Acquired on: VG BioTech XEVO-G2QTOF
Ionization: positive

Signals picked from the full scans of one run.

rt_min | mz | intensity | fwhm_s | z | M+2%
5.01 | 567.235 | 3.1e3 | 4 | - | -
5.02 | 721.336 | 2.3e3 | 2 | - | -
5.04 | 590.283 | 2.2e3 | 2 | 1 | -
5.05 | 608.289 | 6.0e3 | 3 | 1 | -
5.06 | 592.295 | 1.2e4 | 3 | 1 | 18
5.06 | 405.279 | 3.6e3 | 3 | - | -
5.06 | 423.289 | 8.4e3 | 3 | - | -
5.06 | 533.221 | 4.7e3 | 3 | - | -
5.07 | 459.311 | 1.1e4 | 3 | 1 | -
5.07 | 441.300 | 9.3e3 | 3 | 1 | -
5.07 | 737.333 | 1.3e4 | 3 | 1 | -
5.07 | 424.293 | 2.7e3 | 3 | - | -
5.07 | 442.306 | 2.7e3 | 2 | - | -
5.08 | 739.334 | 3.0e3 | 1 | - | -
5.08 | 725.377 | 2.3e3 | 2 | - | -
5.08 | 739.346 | 4.8e3 | 7 | - | -
5.10 | 574.284 | 3.7e3 | 2 | 1 | -
5.11 | 737.356 | 2.5e3 | 1 | 1 | -
5.11 | 737.316 | 2.2e3 | 1 | 1 | -
5.12 | 592.292 | 2.3e3 | 2 | - | -
5.15 | 457.295 | 2.1e3 | 3 | 1 | -
5.15 | 439.284 | 3.0e3 | 3 | 1 | -
5.18 | 314.139 | 6.7e3 | 3 | 1 | -
5.18 | 535.236 | 3.8e3 | 4 | 1 | 11
5.19 | 573.272 | 2.6e3 | 2 | 1 | 15
5.19 | 567.228 | 2.3e3 | 4 | - | -
5.20 | 572.269 | 7.6e3 | 3 | - | -
5.20 | 585.237 | 7.9e3 | 3 | 1 | 10
5.20 | 549.215 | 3.8e3 | 3 | - | -
5.20 | 177.054 | 2.7e3 | 8 | 1 | -
5.23 | 125.096 | 2.1e3 | 5 | - | -
5.24 | 591.283 | 1.7e4 | 4 | 1 | 10
5.24 | 1032.524 | 2.7e3 | 1 | 1 | -
5.24 | 301.180 | 4.5e3 | 3 | 1 | -
5.24 | 122.027 | 4.4e3 | 3 | - | -
5.24 | 608.290 | 1.1e5 | 3 | 1 | 12
5.24 | 422.199 | 5.4e4 | 3 | 1 | 8
5.24 | 1216.569 | 3.3e3 | 1 | - | -
5.24 | 590.279 | 4.8e4 | 4 | - | -
5.24 | 608.792 | 4.6e3 | 2 | 1 | -
5.25 | 1216.581 | 2.9e3 | 1 | 1 | 27
5.28 | 794.353 | 3.4e3 | 2 | 1 | 17
5.29 | 551.285 | 2.4e3 | 1 | - | -
5.32 | 1103.488 | 9.2e3 | 2 | - | -
5.32 | 169.085 | 1.6e4 | 4 | - | -
5.32 | 583.221 | 1.1e4 | 3 | 1 | 11
5.32 | 486.257 | 6.9e3 | 3 | - | -
5.33 | 283.169 | 9.2e3 | 3 | - | -
5.33 | 449.232 | 3.5e3 | 3 | - | -
5.33 | 1005.520 | 2.6e4 | 3 | 1 | 20
5.33 | 185.080 | 4.3e3 | 3 | - | -
5.33 | 485.253 | 2.1e4 | 3 | - | -
5.33 | 1104.492 | 5.8e3 | 2 | 1 | -
5.33 | 301.180 | 5.1e3 | 3 | - | -
5.33 | 139.075 | 4.5e3 | 3 | 1 | -
5.33 | 265.159 | 2.6e3 | 3 | 1 | -
5.33 | 467.242 | 3.2e3 | 3 | 1 | -
5.33 | 1089.508 | 4.6e3 | 2 | 1 | 25
5.34 | 439.284 | 2.5e3 | 1 | 1 | -
5.34 | 301.214 | 2.0e3 | 1 | - | -
5.34 | 471.274 | 4.1e3 | 4 | - | -
5.35 | 489.285 | 2.3e3 | 4 | 1 | -
5.35 | 486.243 | 2.3e3 | 1 | - | -
5.35 | 301.217 | 2.1e3 | 2 | - | -
5.35 | 301.174 | 2.6e3 | 1 | - | -
5.37 | 740.334 | 2.5e3 | 2 | - | -
5.37 | 719.322 | 3.5e3 | 3 | 1 | 17
5.37 | 551.240 | 2.7e3 | 2 | 1 | -
5.38 | 737.332 | 6.0e4 | 3 | 1 | 16
5.38 | 576.300 | 3.2e3 | 2 | - | -
5.38 | 329.248 | 2.3e3 | 2 | 1 | -
5.38 | 425.304 | 3.9e3 | 3 | - | -
5.38 | 608.289 | 2.6e3 | 2 | - | -
5.39 | 407.294 | 3.9e3 | 2 | - | -
5.39 | 443.313 | 3.1e3 | 3 | - | -
5.41 | 769.391 | 2.4e3 | 2 | - | -
5.41 | 441.300 | 3.3e4 | 3 | 1 | -
5.41 | 1369.634 | 2.1e3 | 1 | - | -
5.41 | 767.387 | 2.0e4 | 3 | - | -
5.41 | 423.289 | 1.1e4 | 3 | 1 | -
5.41 | 551.234 | 2.1e3 | 1 | - | -
5.41 | 707.365 | 1.6e4 | 3 | 1 | 11
5.42 | 709.309 | 2.5e3 | 3 | 1 | 12
5.42 | 768.389 | 8.7e3 | 2 | - | -
5.42 | 547.257 | 3.7e3 | 5 | 1 | 11
5.42 | 1269.640 | 2.5e3 | 2 | 1 | 33
5.42 | 443.308 | 2.3e3 | 3 | - | -
5.43 | 547.202 | 1.6e4 | 3 | 1 | 10
5.43 | 1367.610 | 1.1e4 | 3 | 1 | 35
5.43 | 1349.600 | 3.3e3 | 2 | 1 | 23
5.43 | 1287.653 | 2.9e3 | 3 | - | -
5.43 | 407.258 | 3.8e3 | 4 | - | -
5.44 | 533.222 | 3.5e3 | 3 | - | -
5.44 | 566.210 | 2.0e3 | 1 | 1 | -
5.44 | 551.231 | 2.2e3 | 2 | - | -
5.44 | 585.211 | 2.0e3 | 1 | - | -
5.44 | 431.222 | 2.2e3 | 6 | - | -
5.45 | 1103.489 | 5.9e3 | 7 | - | -
5.45 | 468.246 | 2.6e3 | 6 | 1 | -
5.45 | 317.175 | 2.0e3 | 6 | - | -
5.45 | 503.264 | 2.1e4 | 9 | - | -
5.45 | 565.211 | 6.6e3 | 9 | 1 | -
5.45 | 449.233 | 5.5e3 | 8 | 1 | 6
5.45 | 1085.478 | 4.9e3 | 6 | - | -
5.45 | 397.131 | 2.9e3 | 9 | - | -
5.46 | 1165.435 | 3.7e3 | 6 | - | -
5.46 | 1201.456 | 4.6e4 | 8 | - | -
5.46 | 467.243 | 8.2e3 | 8 | - | -
5.46 | 1104.490 | 3.6e3 | 6 | - | -
5.46 | 1086.480 | 3.3e3 | 3 | 1 | -
5.47 | 1166.438 | 2.8e3 | 3 | - | -
5.47 | 583.222 | 4.7e4 | 9 | 1 | -
5.47 | 1122.502 | 8.0e3 | 7 | - | -
5.47 | 652.239 | 2.9e3 | 3 | 1 | -
5.47 | 1184.445 | 2.4e3 | 4 | - | -
5.47 | 1202.459 | 3.0e4 | 8 | 1 | 18
5.47 | 485.254 | 1.8e4 | 9 | - | -
5.47 | 125.096 | 9.6e3 | 10 | - | -
5.47 | 123.080 | 7.8e3 | 10 | - | -
5.47 | 169.086 | 5.4e4 | 10 | 1 | 1
5.47 | 504.268 | 6.4e3 | 9 | - | -
5.48 | 1183.447 | 4.1e3 | 6 | - | -
5.48 | 1121.499 | 1.3e4 | 7 | - | -
5.48 | 486.257 | 5.6e3 | 8 | 1 | -
5.48 | 585.224 | 5.3e3 | 8 | - | -
5.48 | 593.299 | 2.2e3 | 3 | - | -
5.49 | 574.284 | 6.1e3 | 3 | 1 | -
5.49 | 1123.503 | 3.3e3 | 4 | - | -
5.49 | 592.295 | 5.5e3 | 3 | - | -
5.50 | 443.315 | 2.4e3 | 3 | - | -
5.50 | 1086.483 | 2.4e3 | 3 | - | -
5.50 | 1166.433 | 2.1e3 | 3 | - | -
5.50 | 705.349 | 2.5e3 | 3 | - | -
5.51 | 439.284 | 4.5e3 | 3 | 1 | -
5.51 | 1184.450 | 2.3e3 | 3 | - | -
5.53 | 1123.503 | 2.4e3 | 2 | - | -
5.58 | 525.269 | 5.7e3 | 6 | - | -
5.59 | 524.260 | 2.5e3 | 4 | - | -
5.60 | 547.253 | 3.2e3 | 3 | - | -
5.61 | 177.054 | 1.9e3 | 5 | - | -
5.63 | 574.285 | 2.6e3 | 3 | - | -
5.64 | 595.240 | 7.2e3 | 4 | 1 | -
5.64 | 441.300 | 2.0e3 | 3 | - | -
5.65 | 596.240 | 1.9e3 | 1 | - | -
5.66 | 483.310 | 1.9e3 | 3 | 1 | -
5.66 | 453.264 | 3.3e3 | 3 | - | -
5.66 | 721.339 | 2.9e3 | 3 | 1 | -
5.67 | 533.221 | 8.1e3 | 3 | 1 | -
5.67 | 1235.571 | 3.3e3 | 2 | 1 | -
5.67 | 407.294 | 3.9e3 | 3 | - | -
5.70 | 485.254 | 1.0e4 | 3 | - | -
5.70 | 1005.520 | 1.5e4 | 3 | 1 | 19
5.71 | 486.258 | 3.1e3 | 3 | - | -
5.71 | 406.279 | 2.7e3 | 1 | - | -
5.71 | 524.263 | 2.1e3 | 4 | - | -
5.71 | 548.323 | 2.3e3 | 4 | - | -
5.71 | 769.386 | 2.0e3 | 3 | - | -
5.71 | 548.314 | 1.9e3 | 3 | - | -
5.71 | 671.343 | 3.8e3 | 3 | 1 | -
5.71 | 689.355 | 6.9e3 | 3 | 1 | -
5.71 | 425.303 | 4.1e3 | 6 | - | -
5.71 | 525.270 | 3.7e3 | 6 | 1 | -
5.71 | 1269.647 | 1.9e3 | 3 | - | -
5.72 | 441.300 | 8.6e4 | 3 | 1 | 6
5.72 | 707.365 | 2.6e4 | 3 | 1 | 6
5.72 | 767.386 | 2.5e4 | 3 | 1 | 9
5.72 | 405.279 | 1.2e4 | 3 | 1 | -
5.72 | 749.374 | 5.2e3 | 3 | - | -
5.72 | 423.289 | 4.0e4 | 3 | 1 | -
5.74 | 784.420 | 3.8e3 | 3 | 1 | -
5.74 | 255.211 | 2.8e3 | 4 | 1 | -
5.74 | 501.322 | 2.7e3 | 3 | 1 | -
5.74 | 805.341 | 2.1e3 | 4 | 1 | 14
5.75 | 784.412 | 3.7e3 | 4 | 1 | -
5.77 | 301.217 | 3.0e3 | 3 | 1 | -
5.79 | 459.311 | 2.1e3 | 4 | - | -
5.80 | 439.286 | 2.7e3 | 2 | - | -
5.83 | 532.210 | 9.8e3 | 4 | - | -
5.83 | 433.238 | 5.4e3 | 4 | - | -
5.83 | 415.227 | 3.7e3 | 4 | - | -
5.83 | 550.220 | 3.0e3 | 4 | 1 | -
5.83 | 451.249 | 8.1e3 | 4 | 1 | 8
5.84 | 531.206 | 3.0e4 | 4 | - | -
5.84 | 1017.470 | 2.6e3 | 4 | - | -
5.84 | 549.217 | 8.7e3 | 5 | - | -
5.84 | 533.210 | 3.4e3 | 4 | - | -
5.84 | 1035.480 | 3.9e3 | 5 | - | -
5.84 | 1054.493 | 3.5e3 | 4 | - | -
5.84 | 470.262 | 2.5e3 | 5 | - | -
5.85 | 125.096 | 7.3e3 | 7 | 1 | -
5.85 | 1090.513 | 6.7e3 | 5 | 1 | -
5.85 | 1072.501 | 4.0e3 | 5 | - | -
5.85 | 569.229 | 5.7e3 | 6 | - | -
5.85 | 1053.490 | 5.5e3 | 5 | - | -
5.85 | 1151.456 | 4.7e3 | 5 | - | -
5.85 | 1036.481 | 2.1e3 | 2 | 1 | -
5.85 | 1169.466 | 3.0e4 | 5 | 1 | -
5.85 | 1133.444 | 3.4e3 | 4 | 1 | 34
5.85 | 469.259 | 8.4e3 | 6 | - | -
5.85 | 567.227 | 5.1e4 | 7 | 1 | -
5.86 | 169.086 | 4.4e4 | 7 | - | -
5.86 | 123.080 | 6.1e3 | 7 | - | -
5.86 | 487.270 | 4.3e3 | 7 | - | -
5.86 | 1089.509 | 1.1e4 | 5 | - | -
5.86 | 381.137 | 3.4e3 | 6 | 1 | -
5.86 | 1172.469 | 3.5e3 | 4 | - | -
5.87 | 1071.499 | 6.6e3 | 5 | - | -
5.87 | 1152.459 | 2.7e3 | 5 | - | -
5.88 | 170.089 | 4.6e3 | 7 | - | -
5.93 | 269.226 | 2.2e3 | 3 | 1 | -
6.00 | 441.300 | 3.9e3 | 4 | 1 | -
6.02 | 709.381 | 2.1e3 | 3 | 1 | 11
6.03 | 485.254 | 3.8e3 | 3 | - | -
6.16 | 441.300 | 2.7e3 | 3 | 1 | -
6.17 | 269.226 | 2.1e3 | 14 | - | -
6.17 | 287.237 | 2.3e3 | 12 | - | -
6.18 | 171.101 | 4.2e3 | 4 | - | -
6.18 | 549.215 | 2.1e3 | 3 | 1 | -
6.18 | 567.227 | 3.0e3 | 4 | 1 | -
6.24 | 169.085 | 1.0e4 | 4 | 1 | -
6.24 | 551.231 | 4.3e3 | 4 | - | -
6.24 | 471.274 | 2.4e3 | 4 | - | -
6.30 | 707.364 | 2.8e3 | 2 | - | -
6.35 | 453.263 | 2.0e3 | 3 | 1 | -
6.36 | 425.304 | 3.6e3 | 3 | 1 | -
6.40 | 451.248 | 3.2e3 | 3 | 1 | -
6.40 | 469.258 | 3.7e3 | 3 | - | -
6.40 | 267.175 | 2.6e3 | 3 | - | -
6.41 | 285.185 | 3.9e3 | 4 | - | -
6.41 | 973.531 | 3.5e3 | 3 | 1 | -
6.41 | 185.080 | 2.1e3 | 3 | - | -
6.41 | 504.296 | 2.1e3 | 4 | - | -
6.43 | 515.210 | 3.7e3 | 3 | - | -
6.48 | 439.284 | 4.0e3 | 3 | 1 | -
6.50 | 425.304 | 2.6e3 | 3 | 1 | -
6.52 | 435.252 | 2.2e3 | 3 | 1 | -
6.66 | 609.269 | 2.0e3 | 3 | - | -
6.68 | 217.195 | 5.4e3 | 3 | 1 | 2
6.71 | 749.377 | 1.1e4 | 3 | - | -
6.71 | 424.294 | 6.9e3 | 3 | - | -
6.71 | 689.355 | 1.3e4 | 3 | - | -
6.71 | 169.086 | 2.4e3 | 3 | - | -
6.71 | 405.279 | 2.8e3 | 3 | - | -
6.71 | 787.332 | 2.2e3 | 3 | 1 | -
6.71 | 690.359 | 5.1e3 | 3 | - | -
6.72 | 423.290 | 2.2e4 | 3 | - | -
6.72 | 750.380 | 4.5e3 | 3 | - | -
6.72 | 766.403 | 4.3e3 | 3 | 1 | 15
6.78 | 449.232 | 5.1e3 | 3 | - | -
6.79 | 467.242 | 2.1e3 | 3 | - | -
6.84 | 437.268 | 2.7e3 | 3 | 1 | -
6.87 | 751.391 | 2.4e3 | 2 | - | -
6.87 | 425.305 | 6.2e3 | 3 | 1 | -
6.89 | 265.159 | 4.1e3 | 4 | - | -
6.89 | 433.238 | 4.4e3 | 4 | 1 | 6
6.89 | 283.169 | 1.2e4 | 4 | - | -
6.89 | 301.180 | 8.2e3 | 4 | - | -
6.89 | 125.096 | 3.2e3 | 4 | - | -
6.90 | 973.531 | 4.0e4 | 3 | 1 | 19
6.90 | 1011.486 | 5.1e3 | 4 | - | -
6.90 | 123.080 | 2.6e3 | 3 | 1 | -
6.90 | 469.259 | 2.8e4 | 4 | 1 | 6
6.90 | 525.226 | 2.8e3 | 5 | - | -
6.90 | 284.173 | 2.7e3 | 4 | - | -
6.90 | 169.086 | 1.8e4 | 4 | - | -
6.90 | 283.606 | 2.3e3 | 4 | 2 | -
6.91 | 532.327 | 3.0e3 | 4 | - | -
6.91 | 504.295 | 3.3e3 | 6 | - | -
6.91 | 1012.488 | 3.0e3 | 3 | 1 | 15
6.92 | 451.248 | 3.9e3 | 6 | - | -
7.12 | 267.174 | 2.6e3 | 2 | - | -
7.12 | 285.185 | 5.1e3 | 3 | - | -
7.13 | 471.273 | 2.6e3 | 3 | - | -
7.17 | 453.264 | 1.9e3 | 5 | - | -
7.21 | 451.243 | 2.2e3 | 1 | - | -
7.23 | 433.238 | 5.9e3 | 4 | 1 | -
7.23 | 486.285 | 1.9e3 | 3 | 1 | 13
7.24 | 514.317 | 2.0e3 | 4 | - | -
7.24 | 451.249 | 3.1e3 | 4 | - | -
7.39 | 435.254 | 4.3e3 | 4 | - | -
7.39 | 311.202 | 2.0e3 | 3 | - | -
7.40 | 311.199 | 1.9e3 | 1 | - | -
7.44 | 177.055 | 2.7e3 | 4 | 1 | -
7.44 | 149.023 | 2.6e3 | 4 | 1 | -
7.96 | 453.265 | 2.1e3 | 3 | - | -
7.96 | 169.086 | 2.8e3 | 4 | 1 | -
8.13 | 449.232 | 2.3e3 | 3 | - | -
10.72 | 112.018 | 2.6e3 | 40 | - | -
10.73 | 111.020 | 6.1e3 | 93 | - | -
10.81 | 607.255 | 5.9e3 | 4 | - | -
10.82 | 606.250 | 2.3e3 | 1 | - | -
10.82 | 608.261 | 2.1e3 | 3 | - | -
10.93 | 267.269 | 7.3e3 | 7 | 1 | -
10.97 | 283.264 | 6.3e3 | 7 | - | -
11.04 | 338.342 | 6.8e3 | 4 | 1 | -
11.04 | 281.248 | 2.0e3 | 5 | - | -
11.07 | 256.264 | 5.1e3 | 3 | - | -
11.07 | 270.279 | 2.7e3 | 2 | - | -
11.09 | 620.265 | 8.2e3 | 4 | - | -
11.10 | 621.273 | 6.2e4 | 3 | 1 | 9
11.10 | 1241.536 | 4.0e3 | 2 | 1 | 26
11.12 | 282.280 | 2.0e4 | 2 | - | -
11.12 | 188.958 | 4.3e3 | 109 | - | -
11.12 | 149.931 | 3.6e3 | 109 | - | -
11.13 | 283.282 | 4.4e3 | 2 | - | -
11.13 | 101.071 | 3.3e3 | 39 | - | -
11.15 | 190.958 | 3.9e3 | 109 | - | -
11.16 | 224.165 | 4.4e3 | 10 | - | -
11.16 | 147.931 | 3.8e3 | 110 | - | -
11.18 | 593.278 | 1.0e5 | 3 | 1 | 9
11.19 | 637.260 | 2.1e3 | 1 | 1 | -
11.19 | 592.270 | 7.3e3 | 3 | - | -
11.20 | 271.276 | 3.7e3 | 2 | - | -
11.23 | 224.165 | 5.0e3 | 13 | - | -
11.29 | 338.343 | 5.0e3 | 3 | 1 | -
11.40 | 646.256 | 2.0e3 | 4 | - | -
11.40 | 607.295 | 7.0e4 | 4 | 1 | 9
11.41 | 645.251 | 5.6e3 | 4 | - | -
11.41 | 606.288 | 4.3e3 | 4 | - | -
11.47 | 310.311 | 3.7e3 | 2 | 1 | -
11.48 | 281.295 | 3.4e3 | 4 | 1 | -
11.49 | 391.285 | 4.1e3 | 3 | 1 | -
11.50 | 429.240 | 3.4e3 | 4 | - | -
11.89 | 339.345 | 1.0e4 | 3 | - | -
11.90 | 338.342 | 3.9e4 | 3 | - | -
12.11 | 465.335 | 2.8e3 | 4 | - | -
12.57 | 144.982 | 2.1e3 | 5 | - | -
12.60 | 102.127 | 2.2e3 | 7 | - | -
12.77 | 142.122 | 8.1e3 | 7 | - | -
12.77 | 151.034 | 6.9e3 | 1 | 1 | 14
12.78 | 184.985 | 6.5e4 | 1 | 1 | 39
12.78 | 140.995 | 1.8e4 | 1 | 1 | 40
12.78 | 139.987 | 1.6e4 | 1 | - | -
12.78 | 143.958 | 8.6e3 | 0 | - | -
12.78 | 90.506 | 7.2e3 | 0 | - | -
12.78 | 141.983 | 6.0e3 | 1 | - | -
12.78 | 111.521 | 5.2e3 | 1 | - | -
12.78 | 365.106 | 4.5e3 | 1 | - | -
12.78 | 441.115 | 4.2e3 | 1 | 1 | 10
12.78 | 112.518 | 3.2e3 | 0 | - | -
12.78 | 188.979 | 3.1e3 | 1 | - | -
12.78 | 113.016 | 3.1e3 | 1 | - | -
12.78 | 145.954 | 3.0e3 | 1 | - | -
12.78 | 91.504 | 2.9e3 | 1 | - | -
12.78 | 94.045 | 2.1e3 | 1 | - | -
12.78 | 381.078 | 2.0e4 | 1 | 1 | 14
12.78 | 223.988 | 6.1e3 | 2 | 1 | -
12.78 | 433.146 | 4.6e3 | 1 | 1 | 10
12.78 | 106.086 | 4.4e3 | 1 | - | -
12.78 | 176.091 | 2.0e3 | 1 | - | -
12.78 | 160.096 | 2.0e3 | 1 | - | -
12.78 | 182.961 | 3.6e3 | 2 | 1 | -
12.79 | 182.984 | 2.6e3 | 2 | - | -
12.80 | 186.981 | 1.3e4 | 2 | - | -
12.80 | 184.985 | 3.1e4 | 2 | - | -
12.80 | 139.987 | 1.2e4 | 2 | - | -
12.80 | 90.506 | 8.8e3 | 2 | - | -
12.80 | 140.995 | 8.5e3 | 2 | - | -
12.80 | 143.958 | 4.8e3 | 2 | - | -
12.80 | 141.983 | 4.3e3 | 2 | - | -
12.80 | 112.518 | 3.3e3 | 2 | - | -
12.80 | 111.020 | 5.0e4 | 2 | - | -
12.80 | 112.017 | 2.1e4 | 3 | - | -
12.80 | 113.016 | 3.7e3 | 2 | - | -
12.80 | 142.990 | 3.3e3 | 2 | - | -
12.80 | 156.990 | 2.1e3 | 3 | 1 | 48
12.80 | 111.521 | 6.3e3 | 2 | - | -
12.80 | 91.503 | 3.7e3 | 2 | - | -
12.95 | 241.884 | 2.5e3 | 5 | 1 | -
12.96 | 182.984 | 2.5e3 | 2 | - | -
12.98 | 154.990 | 2.2e3 | 11 | 1 | 14
13.00 | 110.020 | 6.0e3 | 9 | - | -
13.00 | 89.506 | 2.3e3 | 9 | - | -
13.03 | 182.985 | 3.9e3 | 19 | 1 | -
13.10 | 113.964 | 2.4e3 | 20 | - | -
13.17 | 130.966 | 3.6e3 | 30 | - | -
13.21 | 158.961 | 7.6e3 | 31 | - | -
13.25 | 186.956 | 2.6e3 | 28 | - | -
13.85 | 118.943 | 2.3e3 | 32 | - | -
